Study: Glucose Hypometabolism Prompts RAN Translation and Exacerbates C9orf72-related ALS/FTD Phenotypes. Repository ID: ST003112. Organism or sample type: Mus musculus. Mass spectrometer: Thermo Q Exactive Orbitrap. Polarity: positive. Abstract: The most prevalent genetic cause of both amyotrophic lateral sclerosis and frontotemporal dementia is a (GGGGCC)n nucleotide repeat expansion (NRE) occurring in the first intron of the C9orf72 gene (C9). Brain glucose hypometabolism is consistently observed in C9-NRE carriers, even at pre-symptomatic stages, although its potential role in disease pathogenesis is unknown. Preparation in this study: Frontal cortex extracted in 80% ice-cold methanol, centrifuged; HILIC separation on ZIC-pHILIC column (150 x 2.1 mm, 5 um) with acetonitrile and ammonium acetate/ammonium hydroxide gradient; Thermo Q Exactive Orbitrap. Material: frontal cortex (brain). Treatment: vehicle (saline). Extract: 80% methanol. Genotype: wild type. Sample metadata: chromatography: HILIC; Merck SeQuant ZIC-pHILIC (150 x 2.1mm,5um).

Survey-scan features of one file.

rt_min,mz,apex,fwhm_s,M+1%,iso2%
7.02,110.034,4.8e4,11,-,-
7.02,171.091,3.4e4,18,-,-
7.02,118.066,2.6e4,6,-,-
7.04,130.086,5.0e5,26,8,-
7.04,265.154,1.1e5,10,-,-
7.06,400.181,3.1e5,12,17,-
7.06,154.072,7.6e4,13,-,-
7.06,408.081,6.7e4,18,-,-
7.06,663.122,5.5e4,15,-,-
7.06,249.145,2.8e4,11,-,-
7.08,278.170,1.3e5,11,-,-
7.08,374.163,1.2e5,9,-,-
7.08,202.122,1.1e5,151,-,-
7.08,443.150,6.1e4,7,-,-
7.08,324.090,5.6e4,15,-,-
7.08,582.133,4.4e4,16,-,-
7.08,230.230,3.7e4,64,-,-
7.08,351.211,3.5e4,5,-,-
7.08,775.481,3.2e4,19,-,-
7.10,138.054,4.1e5,4,-,-
7.10,175.071,3.1e5,12,-,-
7.10,268.111,1.5e5,12,-,-
7.10,132.107,1.4e5,12,-,-
7.10,132.097,1.3e5,5,-,-
7.10,166.107,8.9e4,12,-,-
7.10,174.131,6.4e4,7,-,-
7.10,288.227,5.8e4,10,-,-
7.10,247.095,5.2e4,31,-,-
7.10,185.091,4.4e4,62,-,-
7.10,96.063,3.4e4,59,-,-
7.12,401.151,5.2e5,11,12,-
7.12,155.045,1.8e5,10,-,-
7.12,132.096,1.3e5,12,-,-
7.12,246.130,8.3e4,12,-,-
7.12,264.165,7.1e4,10,-,-
7.12,132.108,6.0e4,11,-,-
7.12,207.158,3.5e4,71,-,-
7.12,87.044,2.6e4,21,-,-
7.12,439.106,2.6e4,9,-,-
7.14,203.102,2.7e5,11,-,-
7.14,162.148,9.0e4,25,-,-
7.14,155.062,8.5e4,11,-,-
7.14,155.043,4.3e4,10,-,-
7.14,154.049,2.6e4,9,-,-
7.16,196.080,4.9e5,14,7,-
7.16,156.050,4.7e5,13,5,-
7.16,102.066,3.1e5,14,-,-
7.16,191.124,2.3e5,13,-,-
7.16,430.155,2.0e5,11,18,-
7.16,176.128,1.6e5,12,-,-
7.16,134.068,1.5e5,9,-,-
7.16,225.083,1.0e5,12,-,-
7.16,147.080,5.9e4,22,-,-
7.16,271.144,5.8e4,8,-,-
7.16,236.134,5.7e4,13,-,-
7.16,261.154,5.0e4,11,-,-
7.16,288.114,3.7e4,8,-,-
7.16,284.098,3.6e4,20,-,-
7.16,445.115,3.3e4,5,-,-
7.18,265.136,9.2e4,9,-,-
7.18,227.138,8.8e4,43,-,-
7.18,212.103,5.6e4,9,-,-
7.18,752.144,3.6e4,8,-,-
7.18,344.158,2.6e4,9,-,-
7.18,175.122,2.6e4,18,-,-
7.18,231.039,2.5e4,9,-,-
7.20,294.139,2.4e5,10,12,-
7.20,730.164,1.9e5,11,23,-
7.20,139.080,1.3e5,13,-,-
7.20,114.127,1.0e5,83,-,-
7.20,164.091,5.4e4,13,-,-
7.20,133.076,5.3e4,13,-,-
7.20,206.160,3.1e4,9,-,-
7.20,272.065,3.0e4,9,-,-
7.20,180.106,2.9e4,10,-,-
7.20,112.039,2.6e4,56,-,-
7.22,145.049,2.9e5,10,-,-
7.22,84.044,1.1e5,13,-,-
7.22,163.073,7.2e4,11,-,-
7.22,348.168,5.1e4,11,-,-
7.22,133.067,3.7e4,8,-,-
7.22,189.123,3.6e4,15,-,-
7.22,239.138,3.2e4,19,-,-
7.22,100.039,3.1e4,58,-,-
7.22,168.112,2.8e4,14,-,-
7.22,73.039,2.7e4,15,-,-
7.22,138.066,2.6e4,67,-,-
7.22,213.159,2.5e4,20,-,-
7.24,127.086,2.8e5,17,-,-
7.24,206.039,1.9e5,9,-,-
7.24,178.085,1.0e5,14,-,-
7.24,186.123,9.9e4,72,-,-
7.24,187.057,5.8e4,10,-,-
7.24,453.143,5.2e4,11,-,-
7.24,256.164,4.2e4,9,-,-
7.24,222.129,3.7e4,17,-,-
7.24,101.059,3.5e4,13,-,-
7.27,196.107,3.0e5,10,8,-
7.27,226.143,5.0e4,30,-,-
7.27,265.176,3.6e4,53,-,-
7.27,85.039,3.5e4,10,-,-
7.27,76.039,2.8e4,67,-,-
7.27,300.106,2.8e4,18,-,-
7.29,317.128,1.2e5,10,-,-
7.29,116.045,6.3e4,13,-,-
7.31,145.071,6.0e5,13,4,-
7.31,135.091,1.8e5,22,9,-
7.31,163.082,1.6e5,12,-,-
7.31,217.096,5.2e4,13,-,-
7.31,205.104,3.7e4,12,-,-
7.31,89.071,3.6e4,62,-,-
7.31,170.081,3.5e4,28,-,-
7.31,275.159,2.6e4,10,-,-
7.33,164.106,2.7e5,19,-,-
7.33,201.038,2.0e5,12,-,-
7.33,216.079,7.5e4,41,-,-
7.33,186.061,3.8e4,13,-,-
7.33,347.138,2.5e4,6,-,-
7.35,316.222,7.8e4,12,-,-
7.35,137.107,4.9e4,43,-,-
7.35,246.157,4.8e4,9,-,-
7.35,322.909,4.1e4,31,-,-
7.35,257.096,3.5e4,20,-,-
7.35,246.144,3.1e4,27,-,-
7.35,221.135,3.0e4,9,-,-
7.35,290.149,2.7e4,12,-,-
7.37,277.136,2.7e5,14,10,-
7.37,130.122,1.1e5,22,-,-
7.37,162.008,4.5e4,33,-,-
7.37,176.091,3.6e4,54,-,-
7.39,144.927,4.5e4,19,-,-
7.39,376.156,3.9e4,15,-,-
7.39,131.117,3.7e4,41,-,-
7.39,211.996,2.6e4,6,-,-
7.42,299.117,5.7e5,19,8,-
7.42,365.126,1.8e5,14,21,-
7.42,126.066,1.3e5,19,-,-
7.42,194.102,1.2e5,24,-,-
7.42,315.091,5.6e4,13,-,-
7.42,136.086,4.6e4,11,-,-
7.42,262.980,3.4e4,17,-,-
7.42,142.063,2.7e4,10,-,-
7.42,398.138,2.6e4,11,-,-
7.44,258.107,2.6e5,17,10,-
7.44,204.086,1.3e5,43,-,-
7.44,512.172,6.1e4,14,-,-
7.44,348.076,4.9e4,14,-,-
7.44,322.186,4.5e4,24,-,-
7.44,428.148,3.3e4,8,-,-
7.48,90.091,3.5e5,17,-,-
7.48,222.096,1.0e5,17,-,-
7.48,246.078,7.7e4,11,-,-
7.48,150.050,7.5e4,11,-,-
7.48,288.055,2.8e4,13,-,-
7.48,246.123,2.8e4,10,-,-
7.50,158.081,1.7e5,13,-,-
7.50,245.089,1.3e5,11,-,-
7.50,249.060,1.2e5,16,-,-
7.50,357.150,8.6e4,15,-,-
7.50,113.047,7.7e4,13,-,-
7.50,199.038,7.2e4,83,-,-
7.50,162.112,6.2e4,25,-,-
7.50,125.107,6.0e4,62,-,-
7.50,348.065,5.9e4,13,-,-
7.50,153.076,5.8e4,14,-,-
7.50,130.061,4.6e4,17,-,-
7.50,132.080,4.5e4,10,-,-
7.50,170.059,4.2e4,13,-,-
7.50,183.061,3.5e4,55,-,-
7.50,206.094,3.1e4,13,-,-
7.50,437.106,2.9e4,5,-,-
7.50,207.078,2.8e4,15,-,-
7.50,130.065,2.8e4,23,-,-
7.52,282.047,2.6e5,9,11,-
7.52,146.060,1.3e5,14,-,-
7.52,455.179,1.0e5,14,-,-
7.52,208.063,9.4e4,10,-,-
7.52,144.080,8.8e4,13,-,-
7.52,118.065,7.0e4,15,-,-
7.52,509.158,6.8e4,10,-,-
7.52,307.100,6.0e4,11,-,-
7.52,329.128,5.6e4,9,-,-
7.52,217.117,4.9e4,9,-,-
7.52,285.105,4.3e4,11,-,-
7.52,385.254,4.1e4,16,-,-
7.52,185.021,3.9e4,79,-,-
7.52,260.052,3.2e4,14,-,-
7.52,477.161,3.1e4,9,-,-
7.52,230.045,2.7e4,8,-,-
7.54,104.052,4.9e5,11,5,-
7.54,194.022,1.8e5,13,-,-
7.54,191.084,1.1e5,10,-,-
7.54,159.091,7.7e4,14,-,-
7.54,175.107,7.5e4,19,-,-
7.54,340.144,6.3e4,9,-,-
7.54,250.050,5.5e4,13,-,-
7.54,239.102,5.1e4,13,-,-
7.54,140.081,3.4e4,62,-,-
7.54,370.047,3.0e4,11,-,-
7.54,217.153,2.7e4,35,-,-
